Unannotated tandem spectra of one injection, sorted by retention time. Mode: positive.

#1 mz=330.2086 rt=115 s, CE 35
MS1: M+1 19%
{[65.066,40]  [67.054,53]  [81.069,68]  [82.096,42]  [93.069,40]  [97.101,63]  [98.984,100]  [119.085,44]  [149.856,39]  [209.788,52]  [277.215,52]}

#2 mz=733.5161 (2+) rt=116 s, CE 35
{[133.085,100]  [134.089,16]  [173.462,14]  [177.111,43]  [178.115,9]  [221.137,25]  [221.639,8]  [313.309,13]  [357.335,9]  [726.005,19]  [726.506,10]  [735.019,23]  [1142.819,9]  [1186.842,10]}

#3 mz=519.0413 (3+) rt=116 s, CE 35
{[133.085,100]  [134.088,7]  [173.455,14]  [173.465,32]  [177.111,75]  [199.124,24]  [221.137,39]  [243.150,19]  [251.663,8]  [265.163,10]  [309.190,10]  [341.340,19]  [353.216,15]  [608.377,7]}

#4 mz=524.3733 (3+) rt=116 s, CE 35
{[133.085,100]  [155.098,9]  [173.458,32]  [173.467,8]  [175.096,8]  [177.111,69]  [199.124,21]  [221.137,43]  [265.164,10]  [309.189,9]  [313.309,13]  [353.216,8]  [357.336,12]  [876.660,9]}

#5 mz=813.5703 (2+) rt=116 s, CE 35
{[177.111,73]  [178.115,13]  [221.137,33]  [309.189,12]  [341.340,20]  [353.216,11]  [385.367,16]  [386.370,13]  [806.058,20]  [806.560,28]  [815.073,100]  [1302.934,11]  [1346.950,18]  [1390.975,15]}

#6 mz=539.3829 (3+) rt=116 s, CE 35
{[173.456,25]  [173.466,23]  [177.111,100]  [199.124,34]  [221.137,57]  [243.150,18]  [265.163,21]  [309.190,15]  [313.309,19]  [353.216,12]  [357.335,14]  [397.242,13]  [591.359,12]  [635.384,12]}

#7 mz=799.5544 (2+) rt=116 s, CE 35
{[133.085,100]  [147.357,8]  [177.111,47]  [199.124,8]  [221.137,19]  [265.163,11]  [309.189,8]  [313.309,18]  [357.336,14]  [791.543,13]  [799.554,36]  [1136.690,9]  [1228.865,9]  [1361.948,7]}

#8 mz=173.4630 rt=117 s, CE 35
{[52.836,12]  [55.420,11]  [57.136,14]  [57.678,11]  [67.870,12]  [70.388,13]  [90.482,12]  [103.050,12]  [131.842,14]  [156.056,13]  [173.466,100]}

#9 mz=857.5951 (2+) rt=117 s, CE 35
{[173.463,35]  [177.111,100]  [199.124,16]  [221.137,61]  [265.163,16]  [309.189,16]  [341.340,29]  [353.216,17]  [385.366,24]  [849.582,29]  [850.084,29]  [859.097,17]  [1345.953,19]  [1389.977,17]}

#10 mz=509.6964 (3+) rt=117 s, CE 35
{[133.085,100]  [173.455,13]  [173.464,34]  [177.111,53]  [199.124,22]  [221.137,38]  [229.651,11]  [243.151,11]  [265.164,12]  [313.309,11]  [353.216,9]  [547.329,12]  [591.360,10]  [635.386,8]}

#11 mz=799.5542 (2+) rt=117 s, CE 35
{[133.085,100]  [134.089,12]  [147.356,8]  [173.460,11]  [175.095,9]  [177.111,39]  [221.137,22]  [265.164,9]  [313.309,17]  [314.312,8]  [791.535,11]  [792.044,9]  [1229.870,9]  [1273.893,8]}

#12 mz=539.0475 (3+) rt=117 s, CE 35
{[134.089,16]  [155.098,11]  [173.461,11]  [177.111,100]  [199.124,20]  [199.626,12]  [221.137,50]  [243.150,17]  [251.663,14]  [265.163,16]  [309.190,10]  [313.309,16]  [591.360,12]  [877.663,12]}

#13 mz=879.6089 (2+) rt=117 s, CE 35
{[173.463,33]  [177.111,100]  [221.137,48]  [229.650,17]  [265.163,20]  [341.340,31]  [342.343,21]  [353.216,16]  [385.367,24]  [871.595,34]  [872.096,34]  [881.110,32]  [1433.994,16]  [1478.028,17]}

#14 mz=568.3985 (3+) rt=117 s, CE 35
{[155.098,17]  [173.466,12]  [175.096,12]  [177.111,100]  [199.125,35]  [221.138,73]  [229.651,14]  [243.151,22]  [265.164,19]  [309.190,12]  [313.309,22]  [353.217,16]  [357.336,14]  [723.437,11]}

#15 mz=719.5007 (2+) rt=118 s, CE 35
{[133.085,100]  [173.458,39]  [173.467,16]  [175.096,18]  [177.111,51]  [199.124,17]  [221.138,31]  [229.651,12]  [285.278,13]  [353.216,12]  [710.988,22]  [719.499,50]  [1136.686,13]  [1156.809,14]}

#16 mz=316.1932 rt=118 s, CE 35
{[58.978,39]  [61.256,35]  [61.855,33]  [68.488,38]  [96.134,37]  [116.284,38]  [145.317,38]  [147.340,38]  [147.351,42]  [147.360,79]  [147.370,75]  [173.460,100]  [207.267,35]  [258.981,36]}

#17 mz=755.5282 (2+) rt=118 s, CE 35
{[133.085,100]  [144.492,12]  [170.692,11]  [173.457,87]  [173.466,49]  [177.111,39]  [179.385,12]  [197.061,13]  [221.138,11]  [231.598,12]  [265.162,14]  [271.872,12]  [313.308,14]  [313.777,14]}

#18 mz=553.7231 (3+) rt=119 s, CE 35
{[147.357,13]  [155.098,12]  [173.459,15]  [177.112,100]  [178.115,19]  [199.626,13]  [221.138,28]  [221.639,21]  [222.141,22]  [243.151,19]  [309.190,14]  [313.309,19]  [357.335,15]  [734.523,13]}

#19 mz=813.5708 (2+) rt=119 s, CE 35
{[173.463,100]  [177.111,81]  [207.637,14]  [221.137,43]  [247.447,14]  [265.164,19]  [341.342,20]  [344.966,11]  [353.217,16]  [408.493,14]  [771.921,13]  [805.554,21]  [1145.923,14]  [1626.569,13]}

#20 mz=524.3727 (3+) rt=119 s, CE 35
{[133.085,100]  [155.098,10]  [173.456,20]  [173.465,31]  [177.111,66]  [199.124,26]  [221.137,37]  [229.650,9]  [243.151,14]  [265.163,15]  [313.310,14]  [357.336,13]  [547.331,13]  [635.382,10]}

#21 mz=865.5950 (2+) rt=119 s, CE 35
{[173.459,70]  [175.096,9]  [177.111,33]  [221.138,16]  [229.651,9]  [265.164,8]  [309.189,16]  [311.952,9]  [313.309,15]  [357.335,14]  [853.711,9]  [857.077,22]  [865.591,100]  [1537.042,9]}

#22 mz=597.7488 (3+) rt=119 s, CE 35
{[177.111,100]  [199.124,38]  [221.137,65]  [229.651,15]  [243.150,27]  [251.664,17]  [265.163,17]  [283.175,13]  [309.191,14]  [313.309,24]  [353.216,13]  [357.335,22]  [767.461,12]  [799.555,14]}

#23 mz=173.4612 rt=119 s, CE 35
{[67.054,100]  [131.085,87]  [136.180,83]}

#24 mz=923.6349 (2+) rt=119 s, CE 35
{[173.463,98]  [175.096,18]  [177.111,100]  [221.137,54]  [243.150,17]  [309.190,17]  [341.341,32]  [353.217,18]  [385.367,19]  [397.243,17]  [915.621,31]  [916.124,32]  [925.138,33]  [1445.875,17]}

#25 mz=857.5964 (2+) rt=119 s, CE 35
{[173.459,77]  [177.111,34]  [207.637,8]  [221.137,16]  [264.686,7]  [299.498,9]  [309.190,8]  [341.340,16]  [518.720,8]  [671.430,8]  [850.580,14]  [859.099,100]  [859.599,56]  [1348.961,10]}

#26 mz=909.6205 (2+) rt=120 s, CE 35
{[173.458,18]  [177.111,45]  [221.137,20]  [313.309,12]  [353.218,8]  [357.335,11]  [397.243,11]  [901.102,14]  [909.618,100]  [1180.718,9]  [1356.822,11]  [1360.943,11]  [1493.018,8]  [1581.073,9]}

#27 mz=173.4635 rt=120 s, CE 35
{[67.054,100]  [71.878,69]  [72.035,78]  [86.980,79]  [131.085,84]}

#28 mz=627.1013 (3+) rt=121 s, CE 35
{[173.455,13]  [173.465,30]  [177.111,100]  [199.124,35]  [221.138,65]  [229.651,23]  [243.151,21]  [251.664,16]  [265.164,23]  [283.175,13]  [313.309,23]  [327.200,14]  [353.217,13]  [357.336,20]}

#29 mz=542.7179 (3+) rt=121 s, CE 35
{[147.349,45]  [147.359,42]  [147.367,40]  [147.377,31]  [147.386,31]  [173.457,42]  [173.465,31]  [177.111,89]  [221.137,100]  [311.901,32]  [794.066,30]  [916.373,30]  [960.783,34]  [1323.985,35]}

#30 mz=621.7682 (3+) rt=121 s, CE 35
{[161.116,11]  [173.459,51]  [175.096,12]  [177.111,100]  [178.115,15]  [199.125,14]  [221.138,32]  [243.151,13]  [265.164,17]  [309.189,10]  [341.340,14]  [385.368,16]  [613.451,12]  [1113.248,11]}

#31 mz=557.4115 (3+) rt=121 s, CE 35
{[173.454,19]  [173.463,100]  [177.111,84]  [199.124,17]  [221.138,47]  [243.150,16]  [309.190,15]  [428.260,24]  [591.358,16]  [679.410,23]  [740.462,17]  [784.486,21]  [992.595,32]  [993.598,19]}

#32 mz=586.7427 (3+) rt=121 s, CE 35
{[173.460,100]  [177.111,39]  [199.124,13]  [221.138,14]  [235.810,11]  [243.150,12]  [351.527,10]  [413.263,11]  [447.294,12]  [457.360,12]  [522.256,12]  [838.929,13]  [1100.901,12]  [1460.159,16]}

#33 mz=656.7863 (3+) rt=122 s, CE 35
{[173.457,50]  [173.467,16]  [177.111,100]  [221.137,53]  [229.651,18]  [251.664,22]  [265.164,14]  [273.676,16]  [309.189,23]  [313.309,17]  [357.335,17]  [639.501,33]  [656.783,17]  [821.567,18]}

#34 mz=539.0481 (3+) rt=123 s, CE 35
{[134.088,22]  [147.345,17]  [147.355,26]  [147.364,18]  [173.464,17]  [177.111,100]  [177.613,18]  [178.114,21]  [221.137,41]  [243.652,17]  [283.174,18]  [327.200,52]  [341.181,22]  [523.380,50]}

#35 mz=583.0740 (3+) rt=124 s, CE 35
{[147.355,15]  [147.364,14]  [173.459,17]  [175.096,15]  [177.111,100]  [178.114,22]  [199.124,33]  [221.137,46]  [221.639,35]  [243.151,19]  [243.652,15]  [283.174,14]  [371.227,31]  [397.242,15]}

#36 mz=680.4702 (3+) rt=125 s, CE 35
{[173.463,51]  [177.111,100]  [221.138,49]  [229.651,30]  [243.151,21]  [265.163,42]  [341.341,29]  [353.217,26]  [385.368,25]  [397.243,26]  [496.268,31]  [664.455,44]  [672.980,32]  [1915.213,23]}

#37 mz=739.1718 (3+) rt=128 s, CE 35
{[173.463,29]  [177.111,100]  [199.124,23]  [221.138,71]  [229.650,19]  [265.163,33]  [280.526,17]  [311.293,22]  [341.340,42]  [385.368,21]  [397.244,19]  [723.440,17]  [739.174,41]  [989.673,24]}

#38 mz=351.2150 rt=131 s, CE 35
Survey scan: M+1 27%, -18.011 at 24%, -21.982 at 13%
{[64.918,9]  [81.069,10]  [101.059,10]  [107.049,17]  [120.080,11]  [121.064,31]  [151.111,10]  [171.093,9]  [203.142,12]  [265.185,9]  [351.213,100]}

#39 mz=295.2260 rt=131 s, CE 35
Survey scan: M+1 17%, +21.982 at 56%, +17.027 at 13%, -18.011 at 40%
{[57.975,75]  [64.001,73]  [67.995,73]  [70.065,78]  [70.908,67]  [89.059,91]  [103.075,100]  [237.105,77]}

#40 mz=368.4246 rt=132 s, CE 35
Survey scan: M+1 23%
{[85.101,1]  [98.059,2]  [101.059,2]  [155.003,2]  [175.970,2]  [314.213,2]  [368.424,100]}

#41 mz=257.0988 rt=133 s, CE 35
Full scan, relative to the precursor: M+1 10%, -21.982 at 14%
{[56.018,6]  [97.127,7]  [118.865,8]  [257.099,100]}

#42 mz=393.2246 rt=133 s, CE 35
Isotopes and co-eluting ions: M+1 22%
{[68.880,11]  [69.981,10]  [71.961,10]  [74.077,13]  [123.092,10]  [190.063,14]  [249.153,11]  [354.103,11]  [375.214,22]  [393.225,100]}

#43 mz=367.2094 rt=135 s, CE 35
{[82.975,15]  [86.096,15]  [87.118,14]  [165.031,14]  [367.209,100]}

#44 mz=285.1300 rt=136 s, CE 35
{[57.070,17]  [59.060,30]  [70.065,42]  [89.059,16]  [116.070,62]  [192.774,17]  [200.117,20]  [207.137,18]  [285.130,100]}

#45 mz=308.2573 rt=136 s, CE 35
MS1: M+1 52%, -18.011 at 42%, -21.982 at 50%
{[65.901,6]  [71.085,6]  [78.884,5]  [79.011,5]  [152.106,7]  [217.940,5]  [240.956,5]  [261.733,6]  [281.923,6]  [308.257,100]}

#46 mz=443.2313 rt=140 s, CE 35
{[72.080,3]  [75.892,2]  [86.096,3]  [399.170,16]  [443.231,100]}

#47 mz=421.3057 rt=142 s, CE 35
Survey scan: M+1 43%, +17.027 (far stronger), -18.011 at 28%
{[70.065,95]  [82.048,30]  [115.086,85]  [128.010,24]  [145.952,28]  [259.167,28]  [268.958,30]  [325.241,28]  [421.305,100]}

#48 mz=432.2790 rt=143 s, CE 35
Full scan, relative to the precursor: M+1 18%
{[66.992,21]  [92.022,23]  [137.068,24]  [138.052,26]  [152.079,43]  [153.063,27]  [198.084,93]  [223.136,25]  [236.138,23]  [271.903,22]  [298.932,23]  [315.352,23]  [358.908,21]  [417.272,100]}

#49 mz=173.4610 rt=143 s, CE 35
{[67.932,35]  [95.085,38]  [113.058,47]  [119.841,46]  [128.070,100]  [136.088,44]}

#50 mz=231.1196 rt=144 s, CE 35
{[56.049,11]  [65.915,12]  [88.995,10]  [98.059,16]  [117.102,9]  [127.086,15]  [128.070,11]  [137.984,9]  [150.874,10]  [231.120,100]}

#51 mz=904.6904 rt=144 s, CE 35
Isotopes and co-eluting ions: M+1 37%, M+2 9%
{[112.060,28]  [133.085,66]  [166.987,33]  [518.435,40]  [550.805,37]  [611.022,40]  [888.663,100]}

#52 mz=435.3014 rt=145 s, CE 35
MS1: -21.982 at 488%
{[85.892,24]  [318.811,24]  [418.275,29]  [426.331,27]  [435.301,100]}

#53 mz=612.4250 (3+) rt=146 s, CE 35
{[159.916,16]  [173.462,100]  [177.112,23]  [203.342,17]  [204.126,16]  [206.508,17]  [214.636,17]  [220.222,18]  [257.223,20]  [555.906,19]  [595.475,48]  [639.567,20]  [1529.093,25]  [1538.855,23]}

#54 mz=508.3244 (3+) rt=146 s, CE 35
{[133.085,66]  [155.921,16]  [173.458,100]  [173.468,23]  [177.111,41]  [190.961,16]  [199.125,20]  [214.754,17]  [221.137,26]  [224.558,15]  [457.103,17]  [491.430,85]  [788.903,18]  [1434.588,17]}

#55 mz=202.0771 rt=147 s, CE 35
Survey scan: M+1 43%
{[58.065,8]  [84.874,3]  [100.924,3]  [113.133,3]  [128.015,3]  [185.093,3]  [202.077,100]}

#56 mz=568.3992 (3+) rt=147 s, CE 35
{[173.457,41]  [177.112,97]  [245.207,34]  [499.549,36]  [551.449,100]  [680.498,32]  [693.775,33]  [696.693,31]  [760.090,40]  [814.598,34]  [839.863,36]  [845.922,37]  [1051.098,36]  [1352.741,35]}

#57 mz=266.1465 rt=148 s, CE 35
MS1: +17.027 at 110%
{[67.968,14]  [68.964,13]  [85.042,16]  [129.872,14]  [146.161,15]  [266.146,100]}

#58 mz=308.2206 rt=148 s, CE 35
{[63.016,14]  [66.918,10]  [175.083,12]  [231.753,12]  [257.856,12]  [277.884,16]  [290.211,46]  [308.221,100]}

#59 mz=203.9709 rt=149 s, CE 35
{[55.934,53]  [84.073,50]  [141.946,45]  [150.068,50]  [188.107,100]}

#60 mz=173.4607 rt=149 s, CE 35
{[55.054,63]  [70.065,100]  [100.112,66]  [119.856,59]  [141.065,65]  [166.973,55]}

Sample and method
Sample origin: Homo sapiens
Mass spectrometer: Obitrap ID-X Tribrid
Study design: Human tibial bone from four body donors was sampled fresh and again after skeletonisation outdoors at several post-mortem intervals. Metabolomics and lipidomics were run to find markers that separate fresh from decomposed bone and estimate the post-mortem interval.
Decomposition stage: Fresh
Clinical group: deceased body donor
Time: 2-10 days (fresh, pre-placement)
Material: tibial bone
Method: HILIC, positive ESI, metabolomics
Data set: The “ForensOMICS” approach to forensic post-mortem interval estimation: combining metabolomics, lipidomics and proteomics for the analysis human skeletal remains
